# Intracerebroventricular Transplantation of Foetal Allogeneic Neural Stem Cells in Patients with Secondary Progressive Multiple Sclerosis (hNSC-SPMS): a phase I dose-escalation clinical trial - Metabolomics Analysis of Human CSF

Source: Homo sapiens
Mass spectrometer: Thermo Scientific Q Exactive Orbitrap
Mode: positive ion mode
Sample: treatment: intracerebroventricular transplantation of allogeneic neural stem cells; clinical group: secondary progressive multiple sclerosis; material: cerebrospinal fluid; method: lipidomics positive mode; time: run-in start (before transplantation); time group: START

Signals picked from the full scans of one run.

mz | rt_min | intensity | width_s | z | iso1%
308.1161 | 1.21 | 1.0e5 | 7 | - | -
134.6399 | 1.21 | 1.0e5 | 6 | - | -
253.1456 | 1.21 | 9.4e4 | 5 | - | -
268.0661 | 1.21 | 8.6e4 | 5 | - | -
438.6150 | 1.21 | 8.6e4 | 7 | - | -
241.0740 | 1.21 | 8.3e4 | 11 | - | -
234.0066 | 1.21 | 8.3e4 | 5 | - | -
247.0115 | 1.21 | 8.0e4 | 6 | - | -
447.1640 | 1.21 | 7.9e4 | 10 | - | -
272.0477 | 1.21 | 7.8e4 | 11 | - | -
345.1017 | 1.21 | 7.6e4 | 7 | - | -
396.0693 | 1.21 | 7.6e4 | 5 | - | -
291.0555 | 1.21 | 7.2e4 | 9 | - | -
203.0762 | 1.21 | 6.9e4 | 64 | - | -
333.0846 | 1.21 | 6.0e4 | 7 | - | -
177.1020 | 1.21 | 4.8e4 | 9 | - | -
418.1244 | 1.21 | 4.6e4 | 5 | - | -
128.1070 | 1.21 | 4.6e4 | 62 | - | -
185.1283 | 1.21 | 4.3e4 | 6 | - | -
642.2096 | 1.21 | 4.2e4 | 42 | - | -
612.1645 | 1.21 | 4.1e4 | 45 | - | -
485.2726 | 1.21 | 3.9e4 | 29 | - | -
361.0072 | 1.23 | 1.7e5 | 4 | - | -
473.0807 | 1.23 | 1.4e5 | 4 | - | -
533.1381 | 1.23 | 1.0e5 | 5 | - | -
237.0789 | 1.23 | 9.3e4 | 9 | - | -
382.0438 | 1.23 | 9.1e4 | 5 | - | -
401.0750 | 1.23 | 7.7e4 | 7 | - | -
383.0471 | 1.23 | 5.3e4 | 45 | - | -
200.0229 | 1.23 | 5.2e4 | 46 | - | -
455.2532 | 1.23 | 4.9e4 | 10 | - | -
403.2319 | 1.23 | 3.5e4 | 21 | - | -
421.0630 | 1.23 | 3.1e4 | 7 | - | -
373.2944 | 1.26 | 2.4e5 | 7 | - | -
411.2498 | 1.26 | 1.8e5 | 6 | - | -
431.3472 | 1.26 | 1.4e5 | 9 | - | -
390.3209 | 1.26 | 1.3e5 | 6 | - | -
397.2923 | 1.26 | 1.1e5 | 13 | - | -
303.0771 | 1.26 | 6.3e4 | 47 | - | -
358.3026 | 1.26 | 4.9e4 | 15 | - | -
203.0931 | 1.26 | 4.2e4 | 54 | - | -
241.0857 | 1.28 | 2.3e5 | 76 | - | -
669.2203 | 1.28 | 1.1e5 | 69 | - | -
431.0035 | 1.28 | 3.9e4 | 14 | - | -
404.9926 | 1.30 | 6.6e4 | 15 | - | -
313.1432 | 1.30 | 5.0e4 | 24 | - | -
328.3208 | 1.30 | 5.0e4 | 10 | - | -
201.0628 | 1.30 | 4.4e4 | 64 | - | -
274.2738 | 1.30 | 4.4e4 | 15 | - | -
367.0699 | 1.32 | 8.4e4 | 52 | - | -
158.0488 | 1.32 | 4.3e4 | 59 | - | -
271.2263 | 1.32 | 3.7e4 | 13 | - | -
187.1440 | 1.32 | 3.6e4 | 13 | - | -
183.0978 | 1.32 | 3.6e4 | 14 | - | -
230.2475 | 1.32 | 3.6e4 | 11 | - | -
202.0559 | 1.32 | 3.6e4 | 14 | - | -
390.0166 | 1.32 | 2.9e4 | 9 | - | -
433.0035 | 1.32 | 2.9e4 | 9 | - | -
273.1670 | 1.32 | 2.9e4 | 6 | - | -
418.2218 | 1.32 | 2.7e4 | 9 | - | -
218.0324 | 1.32 | 2.6e4 | 6 | - | -
326.0932 | 1.34 | 1.3e5 | 70 | - | -
260.0802 | 1.34 | 4.3e4 | 15 | - | -
331.0038 | 1.34 | 3.7e4 | 14 | - | -
348.0386 | 1.34 | 3.4e4 | 15 | - | -
182.0316 | 1.34 | 3.2e4 | 13 | - | -
576.1051 | 1.34 | 2.4e4 | 8 | - | -
175.1188 | 1.34 | 2.4e4 | 5 | - | -
486.0943 | 1.36 | 1.0e5 | 8 | - | -
314.3412 | 1.36 | 6.5e4 | 8 | - | -
596.2019 | 1.36 | 5.9e4 | 61 | - | -
243.1188 | 1.36 | 4.4e4 | 56 | - | -
281.9516 | 1.36 | 3.7e4 | 11 | - | -
486.9953 | 1.36 | 3.3e4 | 11 | - | -
183.0114 | 1.36 | 3.0e4 | 13 | - | -
496.3392 | 1.38 | 1.1e5 | 6 | - | -
264.1716 | 1.38 | 5.9e4 | 38 | - | -
262.1494 | 1.38 | 4.5e4 | 48 | - | -
346.1256 | 1.38 | 4.4e4 | 14 | - | -
198.9888 | 1.38 | 3.3e4 | 14 | - | -
241.0493 | 1.38 | 2.4e4 | 5 | - | -
191.1064 | 1.40 | 1.0e5 | 33 | - | -
301.1405 | 1.40 | 5.6e4 | 38 | - | -
218.1063 | 1.40 | 4.4e4 | 14 | - | -
209.0808 | 1.40 | 4.0e4 | 11 | - | -
505.0858 | 1.40 | 3.3e4 | 10 | - | -
582.2064 | 1.40 | 3.1e4 | 10 | - | -
539.1277 | 1.42 | 1.1e5 | 5 | - | -
199.0751 | 1.42 | 3.6e4 | 16 | - | -
279.2316 | 1.42 | 2.9e4 | 11 | - | -
161.0657 | 1.44 | 1.9e5 | 129 | - | -
447.0987 | 1.44 | 1.8e5 | 10 | 1 | 35
522.3547 | 1.44 | 8.9e4 | 5 | - | -
520.1389 | 1.44 | 6.7e4 | 65 | - | -
503.0655 | 1.44 | 4.7e4 | 8 | - | -
305.1090 | 1.44 | 4.2e4 | 15 | - | -
154.0974 | 1.44 | 3.7e4 | 61 | - | -
762.1782 | 1.44 | 2.7e4 | 9 | - | -
521.1176 | 1.47 | 2.3e5 | 5 | - | -
561.1098 | 1.47 | 2.3e5 | 6 | 1 | 44
